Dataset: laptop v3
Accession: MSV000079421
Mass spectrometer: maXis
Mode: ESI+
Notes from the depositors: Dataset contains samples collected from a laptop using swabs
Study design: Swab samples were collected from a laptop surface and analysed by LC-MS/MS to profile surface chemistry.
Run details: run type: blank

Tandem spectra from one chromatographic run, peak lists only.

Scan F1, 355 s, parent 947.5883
strong (>30%): 947.5895
medium (5-30%): 271.1408 365.1342 243.0451 493.2751 944.5952 313.2805 320.1917 800.4730 819.5045 135.0877 199.1093 274.1763 609.2487

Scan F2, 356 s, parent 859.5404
strong (>30%): 859.5401
medium (5-30%): 773.4314
weak (<5%): 365.1378 331.1737 419.2252 375.2108 259.1151 435.2663 227.1275 607.1991 787.4565 518.2667 774.4218 463.2460

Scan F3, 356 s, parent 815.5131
strong (>30%): 815.5137
medium (5-30%): 729.4038
weak (<5%): 730.4105 243.1206 287.1479 127.0360 689.3641 391.2001 567.2892 567.3208 200.1050 464.2507 229.1000 171.0645

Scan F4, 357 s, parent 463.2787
strong (>30%): 463.2779 460.3310 461.3307
medium (5-30%): 333.2017 321.2459 457.7563 211.1404 422.1536 365.1300 404.2848 172.9565 232.1165 310.1246 333.1000

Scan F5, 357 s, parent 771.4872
strong (>30%): 771.4867
medium (5-30%): 685.3813
weak (<5%): 287.1403 686.3706 155.0707 171.0599 435.2185 286.9897 232.0944 258.1612 769.4713 243.1195 687.3846 479.3098

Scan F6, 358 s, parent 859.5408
strong (>30%): 859.5413
medium (5-30%): 773.4333
weak (<5%): 517.3903 419.2204 199.0957 350.2003 331.1798 595.3491 774.4061 727.4575 857.5802 479.2402 335.1828 354.3204

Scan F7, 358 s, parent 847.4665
strong (>30%): 847.4631
medium (5-30%): 591.2272 685.4065 659.3669 429.1691 497.3022 592.2234 686.4157 184.0695
weak (<5%): 405.1321 845.5268 299.1442 439.2538 507.2631

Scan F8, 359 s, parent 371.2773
strong (>30%): 371.2770
medium (5-30%): 324.3291 325.3284
weak (<5%): 194.1327 351.2245 305.8327 318.3121 158.0768 280.9712 125.0270 177.1951 158.9330 226.9442 262.1169

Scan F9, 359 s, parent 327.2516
strong (>30%): 327.2512
medium (5-30%): 106.0484 93.0734 219.1374 95.0907 202.8814 268.0315 303.0848 325.3362 227.1240 136.8280 203.0967 230.1728 260.2177

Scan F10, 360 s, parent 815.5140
strong (>30%): 815.5160
medium (5-30%): 729.4020
weak (<5%): 419.2111 287.1471 244.1285 199.0929 259.1539 230.1035 156.0794 245.1301 730.4233 155.0740 365.1496 521.2817

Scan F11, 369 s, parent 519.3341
strong (>30%): 519.3339
medium (5-30%): 517.3826
weak (<5%): 516.3747 245.1349 133.0859 295.1820 481.3296 517.3052 430.1501 125.0905 337.2722 517.2408 324.6767 474.0139

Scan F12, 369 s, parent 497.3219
strong (>30%): 497.3212
weak (<5%): 133.0883 323.2701 291.2278 477.2846 495.3316 479.3748 183.1415 495.3180 210.1116 347.1744 495.2579 232.2197 186.1162

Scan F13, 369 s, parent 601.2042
strong (>30%): 601.2062 381.0936 233.0773
medium (5-30%): 479.1666 598.3671 382.0975 598.4149 480.1805 331.2237 383.1028 234.0840 375.2679
weak (<5%): 149.0584 243.1478

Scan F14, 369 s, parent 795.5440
strong (>30%): 795.5490
weak (<5%): 537.3721 375.2566 184.0725 538.3906 445.2925 109.1041 793.4736 485.2900 315.1702 177.0046 727.4977 357.1875 148.0122

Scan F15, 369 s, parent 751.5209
strong (>30%): 751.5176
weak (<5%): 184.0707 749.4514 309.2291 225.1058 375.2447 245.1620 122.9127 313.1401 233.1904 289.1796 492.1282 330.8649 383.0302

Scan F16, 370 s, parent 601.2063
strong (>30%): 601.2055 233.0792 381.0937
medium (5-30%): 479.1689 331.2211 382.0961 480.1682 421.1310
weak (<5%): 171.0393 105.0339 234.0878 163.0720 295.1864 287.0904

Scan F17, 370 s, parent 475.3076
strong (>30%): 475.3076
medium (5-30%): 473.3433
weak (<5%): 473.3989 173.1345 417.2687 102.0667 210.1104 143.0898 144.0905 463.7793 469.9877 207.1034 472.3086 176.9438

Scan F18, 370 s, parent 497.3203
strong (>30%): 497.3193
weak (<5%): 495.3596 277.2109 221.1414 281.1696 119.0829 149.0970 480.3970 494.9776 343.2399 143.0208 217.1258 370.9924 494.3031

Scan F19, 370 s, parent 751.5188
strong (>30%): 751.5205
weak (<5%): 749.4617 683.4506 411.2452 561.3393 375.1966 423.2617 363.2507 209.1229 375.2459 748.4396 129.0747 149.0591 313.0874

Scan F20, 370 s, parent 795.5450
strong (>30%): 795.5443
weak (<5%): 184.0693 727.4876 457.2252 793.4821 793.5394 516.2482 191.1054 274.1735 359.2108 763.4501 391.2693 469.3313 249.0464

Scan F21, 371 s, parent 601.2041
strong (>30%): 601.2038 233.0787 381.0939
medium (5-30%): 479.1679 234.0800 149.0603 382.0954 480.1695 261.1013
weak (<5%): 409.1267 163.0789 333.1705 296.1912 541.3693

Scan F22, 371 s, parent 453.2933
strong (>30%): 453.2939
weak (<5%): 420.2516 335.2043 451.2303 451.2917 124.0814 121.1027 177.1154 337.6735 237.1204 205.0963 390.0508 179.1323 408.2844

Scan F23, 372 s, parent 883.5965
strong (>30%): 883.5930
weak (<5%): 315.2473 545.3415 555.3192 163.1263 479.2441 533.3719 880.5480 225.1591 751.5238 881.4127 205.0820 371.1597 385.2471

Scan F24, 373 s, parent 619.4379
strong (>30%): 619.4372
medium (5-30%): 351.2116
weak (<5%): 617.4090 444.3025 321.1989 585.8615 331.1931 293.1579 617.3649 275.2074 502.3289 319.2208 283.1803 191.1137

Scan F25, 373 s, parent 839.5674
strong (>30%): 839.5675
weak (<5%): 297.2344 193.1277 171.1148 184.0715 835.5103 208.1313 553.6328 668.2897 150.1019 371.2554 181.0795 602.2869 836.1168

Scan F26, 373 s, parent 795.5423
strong (>30%): 795.5411
weak (<5%): 793.5046 171.1252 727.4444 788.7121 793.4555 469.3570 669.4930 324.1850 241.1574 257.2424 269.1468 339.1947 612.6020

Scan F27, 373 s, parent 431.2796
strong (>30%): 431.2790
medium (5-30%): 312.2932 311.2930 429.3182 428.2683
weak (<5%): 429.3769 229.1566 428.3765 417.2846 393.3454 394.3517 137.1348 429.2436 241.2037

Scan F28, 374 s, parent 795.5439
strong (>30%): 795.5413
weak (<5%): 184.0688 119.0844 793.5064 793.5656 793.4285 109.0651 467.2017 439.3324 777.5394 705.1101 564.1773 353.2390 577.1114

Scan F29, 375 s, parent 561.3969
strong (>30%): 561.3983
medium (5-30%): 547.3687 301.1246
weak (<5%): 505.3116 267.1869 266.1007 193.1149 362.0647 169.1050 227.1415 291.2453 559.3931 274.2617 90.0537

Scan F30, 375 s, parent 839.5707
strong (>30%): 839.5679
weak (<5%): 771.4646 184.0767 147.1152 375.8561 475.2431 317.2097 203.1386 600.1949 818.0428 417.2142 530.3680 837.5191 277.1636

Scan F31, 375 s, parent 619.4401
strong (>30%): 619.4377
weak (<5%): 617.4252 307.1447 616.3820 581.3630 617.3799 365.1399 616.4357 456.2342 354.9604 225.1263 564.4297 321.2313 223.7977

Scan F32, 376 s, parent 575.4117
strong (>30%): 575.4119
weak (<5%): 573.4061 199.0952 509.3735 525.4843 104.0611 249.1527 105.0697 345.1798 187.9869 300.7246 398.0993 516.9092 141.1127

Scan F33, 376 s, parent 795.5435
strong (>30%): 795.5414
weak (<5%): 184.0755 155.0710 535.3439 461.3067 280.0916 793.5038 401.2357 527.3380 793.4609 401.3034 307.2632 293.2102 460.1927

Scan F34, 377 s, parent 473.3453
strong (>30%): 473.3464
weak (<5%): 471.3527 199.0953 243.1320 223.1675 173.1317 188.1615 147.1110 315.2051 165.8987 293.1286 222.9980 241.0776 332.9657

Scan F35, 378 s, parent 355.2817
strong (>30%): 355.2809
medium (5-30%): 122.0653 286.1676 324.3280 107.0499 269.2436 170.8993 103.8564 115.9658 262.0490 91.0719 213.0428 110.0392 114.9573

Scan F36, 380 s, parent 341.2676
strong (>30%): 341.2677
medium (5-30%): 105.0382 281.1615 170.1622 120.0724 177.0736 177.8470 228.1233 296.2936 163.0757 139.0537 162.0542 232.0715 289.1698

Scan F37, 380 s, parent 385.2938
strong (>30%): 385.2939
medium (5-30%): 283.3128 113.0954 151.1152 185.1357 97.0712 277.1648 171.1025 345.1880 383.3354 177.0074 240.1343 249.0146 121.0986

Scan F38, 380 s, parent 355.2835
strong (>30%): 355.2814
medium (5-30%): 324.3286 135.0638 109.0512 165.0958 203.1451 137.0701 185.0437 95.0330 273.2000 283.1422 97.0499 99.0658 99.0838

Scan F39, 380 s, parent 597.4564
strong (>30%): 309.2043 595.3843
medium (5-30%): 311.2562 310.2126 325.1987 227.1259 523.3000 243.1266 209.1389 171.0642 312.2604 176.8990 375.1791 509.2752

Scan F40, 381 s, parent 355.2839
strong (>30%): 355.2831
medium (5-30%): 134.0974 109.1029 331.1368 95.0329 97.0458 155.9095 208.0836 99.9405 121.0812 199.1801 71.0771 94.8953 95.0910

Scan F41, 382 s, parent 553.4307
strong (>30%): 551.3579
medium (5-30%): 325.1990 215.0928 155.0671 251.1262 466.2638 309.1890 551.4553 214.1245 156.0774 465.2418 425.2096 486.2605
weak (<5%): 111.0405

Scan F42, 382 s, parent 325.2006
strong (>30%): 325.1983
medium (5-30%): 174.0957 270.1577 291.2216 154.0647 215.2133 167.0710 168.0904 111.0049 181.1044 162.1019 235.2013 267.1072 98.9727

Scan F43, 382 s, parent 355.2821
strong (>30%): 355.2807
medium (5-30%): 324.3286 267.0032 115.0530 253.1008 353.2652 111.0657 189.0434 217.0169 229.0937 305.1822 97.0462 271.1325 117.0667

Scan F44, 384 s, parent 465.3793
strong (>30%): 463.3011
medium (5-30%): 127.0360 171.0647 463.2428 177.0941 431.7920 171.1216 295.9265 225.0600 398.1346 141.0568 192.1508 131.0498 321.1492

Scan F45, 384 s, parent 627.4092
strong (>30%): 325.1982 326.1998
medium (5-30%): 441.3517 317.1899 131.0769 338.1631 625.3737 269.1379 625.3956 321.2312 624.3740 105.0329 221.1371 247.1228

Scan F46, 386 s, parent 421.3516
strong (>30%): 419.2742
medium (5-30%): 311.1477 149.0176 363.1804 136.9371 260.0121 73.0977 367.2146 381.1989 202.1595 109.0693 127.0428 145.0921 178.9860

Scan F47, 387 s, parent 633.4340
strong (>30%): 633.4293
medium (5-30%): 551.2668 105.0760 337.1095 631.4153 213.0751 418.2043 318.1813 631.3677 311.2592 265.1646 321.2348 511.2634 107.0850

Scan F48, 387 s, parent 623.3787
strong (>30%): 620.4423 623.3787 621.4467
medium (5-30%): 355.2704 619.4318 621.3695 311.2620 271.1569 213.0836 537.2570 581.3381 583.3788 107.0779 199.0605

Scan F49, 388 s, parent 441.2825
strong (>30%): 441.2816
medium (5-30%): 75.0678 129.0274 424.2774 104.0310 212.0837 107.0851 111.9079 245.0710 146.1001 157.0760 315.9688 131.0818 410.3089

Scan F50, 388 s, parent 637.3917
strong (>30%): 637.3914
medium (5-30%): 553.2917 147.1162 635.4390 105.0679 271.1619 355.2957 285.1425 635.3841 311.2681 551.2912 325.2008 87.0527 205.0683

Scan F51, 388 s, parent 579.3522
strong (>30%): 579.3552 576.4162 577.4120
medium (5-30%): 575.4147 493.2360 577.5239 519.3183 533.3351 249.0466 289.1630 159.1212 165.1316 557.6707 380.3501

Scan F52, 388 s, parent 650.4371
strong (>30%): 184.0734 650.4293 365.1414
medium (5-30%): 648.4484 311.2518 637.4092 355.2795 647.4300 648.3988 361.1938 199.1210 167.9105 191.1142 379.1450

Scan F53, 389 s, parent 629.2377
strong (>30%): 629.2331 261.1120 410.1305
medium (5-30%): 325.2006 627.3779 508.2136 333.1728 627.4104 247.8146 409.1399 130.0524 281.1366 321.2105 47.9025

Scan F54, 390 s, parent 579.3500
strong (>30%): 579.3476 576.4186
medium (5-30%): 577.4133 311.2575 378.1927 576.4876 575.4184 519.2906 331.1272 533.3602 259.1827 402.2645 131.0885 573.9645

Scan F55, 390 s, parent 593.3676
strong (>30%): 593.3610
medium (5-30%): 509.2857 271.1570 347.1631 507.2505 311.2547 590.4233 591.3754 119.0827 223.1529 165.0931 553.3820 259.1241 307.2214

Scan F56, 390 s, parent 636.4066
strong (>30%): 636.4087
medium (5-30%): 634.4251 633.4329 317.1691 409.3024 329.2463 633.3810 161.1340 318.1674 337.1029 311.2512 433.2734 303.8468 617.4220

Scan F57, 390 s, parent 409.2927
strong (>30%): 409.2918
medium (5-30%): 281.1699 297.1739 355.1666 131.0861 120.0721 189.1638 210.9814
weak (<5%): 142.1681 224.1369 124.9646 138.9807 251.1260 407.2410

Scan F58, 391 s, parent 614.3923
strong (>30%): 614.3890
medium (5-30%): 612.4053 611.3499 612.3830 611.3962 301.1325 388.2421 147.1255 384.6971 324.2357 410.0543 329.2497 597.4512 612.3516

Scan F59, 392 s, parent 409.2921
strong (>30%): 409.2940
medium (5-30%): 297.1649 149.0267 281.1737 125.0958 105.0758 146.9929 237.0409 189.0353 247.9082 407.3850 129.0338 147.0411 147.1375

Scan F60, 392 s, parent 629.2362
strong (>30%): 629.2318 409.1204 261.1091
medium (5-30%): 507.2025 262.1117 287.0893 410.1337 508.1938 317.1740 351.2129 388.2471 592.8755 411.1463 311.2530

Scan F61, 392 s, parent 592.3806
strong (>30%): 592.3809
medium (5-30%): 551.3301 311.2618 552.3298 589.3697 589.4250 590.3926 573.4252 589.3198 553.3494 571.9739 590.4412
weak (<5%): 178.2287 551.4127

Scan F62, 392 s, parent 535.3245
strong (>30%): 535.3216 533.3907 532.3933
medium (5-30%): 251.1340 495.3352 321.2279 139.0072 159.1284 532.3149 289.0947 126.9530 279.1107 161.0126 282.2856

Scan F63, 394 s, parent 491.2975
strong (>30%): 491.3008
medium (5-30%): 488.3641 489.3658 127.0965 170.1152 146.9640 167.0866 171.9798 488.8293 371.2371 164.1082 261.1325 400.8178 489.2910

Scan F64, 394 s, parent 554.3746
strong (>30%): 554.3726 551.3542 552.3600
medium (5-30%): 302.1990 135.1212 356.2318 535.4948 487.3489 305.2531 551.4494 146.0975 254.1271 350.2858 171.0553

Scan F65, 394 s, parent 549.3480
strong (>30%): 549.3455
medium (5-30%): 215.0872 465.2517 216.0544 311.2542 127.0387 184.0690 479.2575 463.2216 546.3450 197.0748 204.0810 547.3564 243.1227

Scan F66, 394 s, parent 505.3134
strong (>30%): 505.3147
medium (5-30%): 127.0353 503.3271 140.0506 171.0620 419.2794 421.2242 219.1078 243.1227 233.1065 257.1039 355.2867 381.1847 461.7170

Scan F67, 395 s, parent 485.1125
strong (>30%): 485.1137
medium (5-30%): 217.1342 103.0575 469.3626 110.0309 483.3124 293.2954 417.2122 461.2043 123.1176 190.8825 150.1412 99.9245 210.0639

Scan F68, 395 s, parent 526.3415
strong (>30%): 526.3401
weak (<5%): 177.1174 524.0040 146.0974 209.1184 523.8431 311.2618 277.2039 365.2691 509.5168 430.2361 199.1261 387.2450 156.9486

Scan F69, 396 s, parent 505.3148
strong (>30%): 505.3174
medium (5-30%): 503.3551 233.1110 463.2477 419.1947 421.2121 503.3046 225.1204 285.0653 130.9564 155.0694 183.0982 207.0630 381.2960

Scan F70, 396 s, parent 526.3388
strong (>30%): 526.3402
medium (5-30%): 233.1131 250.1484
weak (<5%): 147.1157 523.3669 251.1589 355.2336 174.1376 327.1888 353.2426 387.2470 137.0621 209.1357 135.0749

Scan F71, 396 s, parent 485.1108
strong (>30%): 485.1143 195.0614 483.2656 483.3054
medium (5-30%): 140.9992 181.0107 470.3173 145.1087 249.1449 317.2308 159.9947 278.8813 181.9294 309.2878

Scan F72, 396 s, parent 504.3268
strong (>30%): 504.3271
weak (<5%): 501.3295 501.3827 243.1192 177.1085 502.3267 233.1033 277.1672 465.2223 96.9924 501.6574 362.2462 293.9118 254.9928

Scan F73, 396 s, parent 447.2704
strong (>30%): 447.2702 444.3386
medium (5-30%): 445.3395 445.2863 315.1094 307.2838 164.1131 183.0980 185.8283 359.1194 222.0844 374.3348 255.2342 281.2339

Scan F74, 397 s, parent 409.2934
strong (>30%): 409.2919 281.1708
medium (5-30%): 297.1710 226.2256 196.1212 95.0908 197.0356 314.1082 147.0821 235.1680 208.1059 322.2730 185.1245 238.1504

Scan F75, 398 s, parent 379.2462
strong (>30%): 379.2428 267.1184
medium (5-30%): 149.1317 361.2671 181.0965 294.1508 331.1757 132.9390 180.0248 118.9938 151.0563 255.1106 272.0995 205.1163

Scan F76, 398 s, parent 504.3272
strong (>30%): 504.3254
medium (5-30%): 273.1745 502.3263 501.3170 243.1289 355.1854 155.0661 416.1732 293.2091 233.1219 502.4284
weak (<5%): 463.2735 260.0795 468.8411

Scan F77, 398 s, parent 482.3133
strong (>30%): 482.3140
weak (<5%): 449.3585 479.3506 450.3266 201.1572 480.3399 177.1196 479.2929 155.1032 467.3998 102.0687 161.1369 325.1566 159.1384

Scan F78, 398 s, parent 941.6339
strong (>30%): 941.6371
medium (5-30%): 409.2953
weak (<5%): 559.3477 939.5525 385.1778 251.8309 601.3311 373.1974 277.1410 355.2996 921.5980 364.1300 462.7600 163.1594

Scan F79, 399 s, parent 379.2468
strong (>30%): 379.2440 267.1166
medium (5-30%): 158.9355 97.9882 176.0508 119.1610 195.1258 59.9818 327.8049 373.8434 158.1068 190.9377 265.0902 212.9067

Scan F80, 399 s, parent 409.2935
strong (>30%): 407.2770 409.2892 281.1702
medium (5-30%): 295.1506 297.1682 268.2040 112.0804 315.8871 149.0858
weak (<5%): 169.0537 181.1288 205.0510 373.7550 142.0806

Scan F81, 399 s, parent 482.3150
strong (>30%): 482.3156
medium (5-30%): 424.2360 175.1102 407.3199
weak (<5%): 419.2305 479.3546 479.4059 298.9966 114.0639 91.0549 475.7601 281.0645 338.2882 133.0827

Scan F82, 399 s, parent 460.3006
strong (>30%): 460.3032
medium (5-30%): 377.1870 457.3157
weak (<5%): 457.3845 458.3506 227.1690 441.3611 173.0978 452.1582 337.1612 458.3345 281.2146 300.1633 343.2840

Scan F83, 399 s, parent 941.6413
strong (>30%): 941.6353
medium (5-30%): 939.6310 163.1494 385.1840 407.2776 490.2640 549.0635 115.0576 229.1406 536.9377 492.2516 178.9957 731.1471 217.1022

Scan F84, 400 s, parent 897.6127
strong (>30%): 897.6133
weak (<5%): 407.2780 408.2684 516.3862 515.2645 409.2775 895.5618 515.3642 513.3705 273.1438 309.2081 713.4266 305.2557 894.5961

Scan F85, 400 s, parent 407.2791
strong (>30%): 407.2776
medium (5-30%): 295.1510 281.1709 296.1536
weak (<5%): 169.0435 149.0200 282.1767 268.7639 281.2206 394.6904 405.3924 156.9435 242.7722 256.0226

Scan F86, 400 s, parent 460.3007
strong (>30%): 460.3023
medium (5-30%): 157.0780 457.3380 163.0746 123.1131 142.0566 323.2141
weak (<5%): 107.0807 221.8030 379.3490 90.0499 109.1066 151.1465 57.8965

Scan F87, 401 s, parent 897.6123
strong (>30%): 897.6086
weak (<5%): 516.3561 407.2698 649.4555 105.0635 409.3231 323.0549 444.9013 83.9671 286.9718 419.2044 209.1224 196.9852 404.0244

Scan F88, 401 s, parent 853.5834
strong (>30%): 853.5832
medium (5-30%): 407.2749
weak (<5%): 408.2644 145.1063 129.0563 157.0980 184.0976 226.1207 265.2515 364.1372 155.0288 383.2171 185.0323 763.4373

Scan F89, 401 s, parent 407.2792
strong (>30%): 407.2769
medium (5-30%): 295.1505 281.1703
weak (<5%): 296.1567 282.1741 169.0466 360.9108 278.2237 283.7165 345.6630 141.0698 167.1008 68.0338 124.0678

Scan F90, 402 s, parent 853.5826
strong (>30%): 853.5837
medium (5-30%): 407.2702
weak (<5%): 253.1100 851.5323 341.3511 469.2775 332.1850 495.2365 748.3908 851.5785 179.0361 427.2293 268.9459 184.0793

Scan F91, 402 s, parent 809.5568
strong (>30%): 809.5573
medium (5-30%): 407.2761 184.0736 427.2449
weak (<5%): 408.2727 428.2488 125.0007 315.1245 407.3557 395.3702 509.2888 806.5397 547.3898 295.1514
